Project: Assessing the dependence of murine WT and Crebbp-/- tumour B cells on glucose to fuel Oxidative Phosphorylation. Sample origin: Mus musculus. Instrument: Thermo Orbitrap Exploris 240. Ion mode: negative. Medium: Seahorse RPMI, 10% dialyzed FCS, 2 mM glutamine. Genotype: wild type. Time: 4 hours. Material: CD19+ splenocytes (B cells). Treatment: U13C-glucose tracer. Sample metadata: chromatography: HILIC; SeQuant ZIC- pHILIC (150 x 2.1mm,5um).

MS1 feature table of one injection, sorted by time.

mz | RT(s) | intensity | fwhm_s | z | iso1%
337.091 | 451 | 1.5e5 | 22 | - | -
671.198 | 451 | 9.5e4 | 8 | - | -
248.072 | 451 | 9.1e4 | 12 | - | -
381.110 | 451 | 7.7e4 | 8 | - | -
629.089 | 451 | 6.5e4 | 8 | - | -
91.050 | 451 | 6.2e4 | 7 | - | -
388.068 | 451 | 4.5e4 | 10 | - | -
299.977 | 451 | 3.1e4 | 9 | - | -
181.998 | 451 | 3.1e4 | 16 | - | -
609.102 | 451 | 3.0e4 | 6 | - | -
482.092 | 452 | 2.7e5 | 11 | 1 | 16
164.000 | 452 | 1.8e5 | 24 | - | -
310.997 | 452 | 1.1e5 | 10 | - | -
130.062 | 452 | 6.1e4 | 9 | - | -
208.017 | 452 | 5.1e4 | 8 | - | -
754.104 | 452 | 4.0e4 | 8 | - | -
564.997 | 452 | 4.0e4 | 5 | - | -
136.052 | 452 | 3.8e4 | 96 | - | -
247.982 | 452 | 3.3e4 | 10 | - | -
423.208 | 452 | 3.1e4 | 9 | - | -
88.040 | 453 | 1.9e5 | 13 | - | -
546.183 | 453 | 1.3e5 | 11 | - | -
197.975 | 453 | 6.6e4 | 20 | - | -
229.972 | 453 | 5.0e4 | 14 | - | -
460.048 | 453 | 4.4e4 | 7 | - | -
311.114 | 453 | 3.3e4 | 35 | - | -
376.968 | 453 | 3.3e4 | 10 | - | -
313.051 | 454 | 3.7e5 | 12 | 1 | 8
396.164 | 454 | 6.8e4 | 8 | - | -
355.182 | 454 | 6.7e4 | 11 | - | -
693.180 | 454 | 5.4e4 | 9 | - | -
277.059 | 454 | 5.2e4 | 7 | - | -
453.927 | 454 | 3.1e4 | 10 | - | -
221.021 | 454 | 3.1e4 | 8 | - | -
353.043 | 455 | 7.9e4 | 12 | - | -
341.150 | 455 | 6.5e4 | 7 | - | -
524.139 | 455 | 4.1e4 | 10 | - | -
568.165 | 455 | 4.1e4 | 12 | - | -
504.074 | 455 | 3.4e4 | 10 | - | -
329.025 | 455 | 3.1e4 | 9 | - | -
319.106 | 455 | 2.9e4 | 6 | - | -
207.990 | 456 | 3.5e4 | 25 | - | -
397.069 | 456 | 3.0e4 | 8 | - | -
272.883 | 457 | 3.7e5 | 4 | - | -
221.053 | 457 | 3.6e5 | 10 | - | -
195.906 | 457 | 2.2e5 | 4 | - | -
208.935 | 457 | 1.6e5 | 31 | - | -
117.929 | 457 | 1.4e5 | 9 | - | -
223.050 | 457 | 1.2e5 | 10 | - | -
246.057 | 457 | 1.1e5 | 4 | - | -
210.932 | 457 | 8.5e4 | 13 | - | -
269.964 | 457 | 6.1e4 | 9 | - | -
286.912 | 457 | 5.7e4 | 16 | - | -
167.054 | 457 | 4.3e4 | 28 | - | -
208.985 | 457 | 3.5e4 | 9 | - | -
99.028 | 457 | 3.0e4 | 34 | - | -
292.891 | 460 | 5.3e4 | 26 | - | -
240.022 | 460 | 4.9e4 | 16 | - | -
228.932 | 460 | 3.7e4 | 13 | - | -
290.029 | 460 | 8.6e4 | 14 | - | -
305.994 | 460 | 5.5e4 | 12 | - | -
166.957 | 460 | 3.0e4 | 30 | - | -
206.047 | 461 | 4.2e5 | 31 | - | -
377.142 | 461 | 3.0e5 | 17 | 1 | 13
250.037 | 461 | 1.5e5 | 19 | - | -
312.011 | 461 | 1.0e5 | 10 | - | -
165.058 | 461 | 8.5e4 | 12 | - | -
122.968 | 461 | 7.7e4 | 18 | - | -
470.009 | 461 | 6.6e4 | 29 | - | -
162.960 | 461 | 5.4e4 | 13 | - | -
632.256 | 461 | 4.1e4 | 13 | - | -
399.124 | 461 | 3.9e4 | 12 | - | -
222.915 | 461 | 3.8e4 | 26 | - | -
297.056 | 461 | 3.7e4 | 8 | - | -
419.015 | 461 | 3.7e4 | 11 | - | -
527.133 | 461 | 3.6e4 | 11 | - | -
250.948 | 461 | 3.1e4 | 30 | - | -
173.957 | 462 | 2.4e5 | 26 | 1 | 14
355.098 | 462 | 1.6e5 | 13 | - | -
343.063 | 462 | 1.5e5 | 13 | - | -
108.012 | 462 | 6.7e4 | 6 | - | -
298.914 | 462 | 6.5e4 | 31 | - | -
233.924 | 462 | 5.9e4 | 16 | - | -
194.940 | 462 | 5.6e4 | 31 | - | -
268.071 | 462 | 5.3e4 | 16 | - | -
319.100 | 462 | 4.8e4 | 7 | - | -
266.038 | 462 | 4.1e4 | 15 | - | -
444.199 | 462 | 4.0e4 | 82 | - | -
395.090 | 462 | 3.5e4 | 10 | - | -
491.991 | 462 | 3.3e4 | 11 | - | -
154.947 | 463 | 4.0e5 | 27 | - | -
232.925 | 463 | 3.9e5 | 26 | - | -
174.955 | 463 | 1.6e5 | 28 | - | -
281.978 | 463 | 1.1e5 | 8 | - | -
310.902 | 463 | 7.9e4 | 13 | - | -
154.062 | 463 | 7.5e4 | 23 | - | -
421.168 | 463 | 6.8e4 | 16 | - | -
220.936 | 463 | 5.0e4 | 32 | - | -
292.016 | 463 | 4.6e4 | 14 | - | -
234.921 | 463 | 4.1e4 | 29 | - | -
198.954 | 464 | 1.1e5 | 53 | - | -
272.019 | 464 | 1.1e5 | 12 | - | -
288.058 | 464 | 5.1e4 | 29 | - | -
410.042 | 464 | 4.4e4 | 30 | - | -
320.896 | 464 | 3.2e4 | 9 | - | -
276.932 | 465 | 1.2e5 | 33 | - | -
331.145 | 465 | 4.8e4 | 10 | - | -
155.947 | 465 | 4.6e4 | 26 | - | -
275.935 | 465 | 4.0e4 | 31 | - | -
366.035 | 465 | 3.7e4 | 25 | - | -
262.145 | 465 | 3.2e4 | 74 | - | -
166.059 | 465 | 3.0e4 | 22 | - | -
292.059 | 466 | 1.0e5 | 9 | - | -
226.007 | 466 | 3.2e4 | 34 | - | -
131.046 | 467 | 3.7e5 | 3 | - | -
356.087 | 467 | 1.0e5 | 9 | - | -
503.146 | 467 | 4.6e4 | 7 | - | -
207.036 | 468 | 1.8e5 | 9 | - | -
320.026 | 468 | 1.2e5 | 8 | 1 | 28
241.012 | 468 | 5.0e4 | 11 | - | -
345.023 | 468 | 4.6e4 | 8 | - | -
426.972 | 468 | 3.2e4 | 7 | - | -
125.036 | 468 | 3.0e4 | 26 | - | -
357.077 | 468 | 3.0e4 | 7 | - | -
167.044 | 469 | 6.0e5 | 9 | - | -
356.150 | 469 | 5.8e5 | 9 | 1 | 14
313.113 | 469 | 5.8e5 | 7 | 1 | 13
334.105 | 469 | 3.3e5 | 10 | 1 | 13
397.004 | 469 | 1.6e5 | 9 | - | -
127.051 | 469 | 1.3e5 | 10 | - | -
567.238 | 469 | 1.2e5 | 9 | 1 | 24
524.201 | 469 | 1.1e5 | 7 | - | -
150.079 | 469 | 6.8e4 | 7 | - | -
273.008 | 469 | 6.7e4 | 10 | - | -
229.044 | 469 | 5.5e4 | 8 | - | -
291.131 | 469 | 4.9e4 | 7 | - | -
589.220 | 469 | 4.3e4 | 8 | - | -
378.994 | 469 | 4.1e4 | 9 | - | -
481.164 | 469 | 3.5e4 | 4 | - | -
146.059 | 469 | 3.5e4 | 7 | - | -
329.078 | 469 | 3.5e4 | 6 | - | -
735.289 | 469 | 3.0e4 | 5 | - | -
201.019 | 470 | 9.2e4 | 9 | - | -
265.021 | 470 | 4.2e4 | 8 | - | -
183.018 | 470 | 4.2e4 | 9 | - | -
225.034 | 470 | 3.6e4 | 8 | - | -
538.100 | 470 | 3.5e4 | 7 | - | -
277.115 | 471 | 4.3e4 | 6 | - | -
188.093 | 471 | 3.0e4 | 34 | - | -
299.097 | 472 | 4.2e5 | 7 | 1 | 10
510.185 | 472 | 7.7e4 | 7 | - | -
321.079 | 472 | 6.3e4 | 7 | - | -
342.134 | 474 | 3.7e5 | 8 | 1 | 12
113.036 | 474 | 2.8e5 | 9 | - | -
193.021 | 474 | 1.1e5 | 9 | - | -
95.025 | 474 | 7.1e4 | 20 | - | -
553.222 | 474 | 6.7e4 | 9 | - | -
496.169 | 474 | 4.2e4 | 6 | - | -
175.061 | 474 | 4.0e4 | 154 | - | -
314.097 | 474 | 4.0e4 | 8 | - | -
278.043 | 474 | 3.9e4 | 7 | - | -
215.028 | 474 | 3.4e4 | 6 | - | -
285.082 | 475 | 2.5e5 | 7 | 1 | 12
320.090 | 475 | 2.1e5 | 9 | - | -
153.028 | 475 | 1.4e5 | 9 | - | -
382.989 | 475 | 1.3e5 | 9 | - | -
306.011 | 475 | 8.0e4 | 10 | 1 | 28
187.004 | 475 | 6.0e4 | 9 | - | -
342.072 | 475 | 5.5e4 | 9 | - | -
307.064 | 475 | 4.8e4 | 5 | - | -
346.056 | 475 | 5.7e5 | 16 | 1 | 11
351.073 | 475 | 1.6e5 | 14 | 1 | 20
300.081 | 475 | 9.7e4 | 6 | - | -
557.144 | 475 | 5.5e4 | 12 | - | -
258.992 | 475 | 4.8e4 | 7 | - | -
511.169 | 475 | 3.4e4 | 4 | - | -
322.063 | 475 | 3.1e4 | 6 | - | -
272.883 | 476 | 3.8e5 | 7 | - | -
195.906 | 476 | 3.2e5 | 7 | - | -
192.911 | 476 | 1.1e5 | 7 | - | -
328.155 | 476 | 3.7e4 | 66 | - | -
368.038 | 477 | 6.3e4 | 13 | - | -
235.954 | 478 | 1.2e5 | 35 | - | -
258.921 | 478 | 9.3e4 | 36 | - | -
411.090 | 479 | 7.2e4 | 18 | - | -
313.931 | 479 | 7.0e4 | 32 | - | -
663.105 | 479 | 3.7e4 | 13 | - | -
664.108 | 479 | 3.3e4 | 9 | - | -
335.902 | 479 | 3.0e4 | 30 | - | -
173.046 | 480 | 1.2e5 | 144 | - | -
165.058 | 480 | 1.0e5 | 6 | - | -
406.902 | 480 | 6.8e4 | 29 | - | -
561.128 | 480 | 5.9e4 | 6 | - | -
156.943 | 480 | 4.7e4 | 12 | - | -
166.051 | 480 | 3.4e4 | 11 | - | -
188.939 | 480 | 3.1e4 | 31 | - | -
667.119 | 481 | 1.4e5 | 12 | 1 | 25
344.023 | 481 | 7.0e4 | 7 | - | -
324.094 | 481 | 5.4e4 | 12 | - | -
372.022 | 481 | 4.4e4 | 7 | - | -
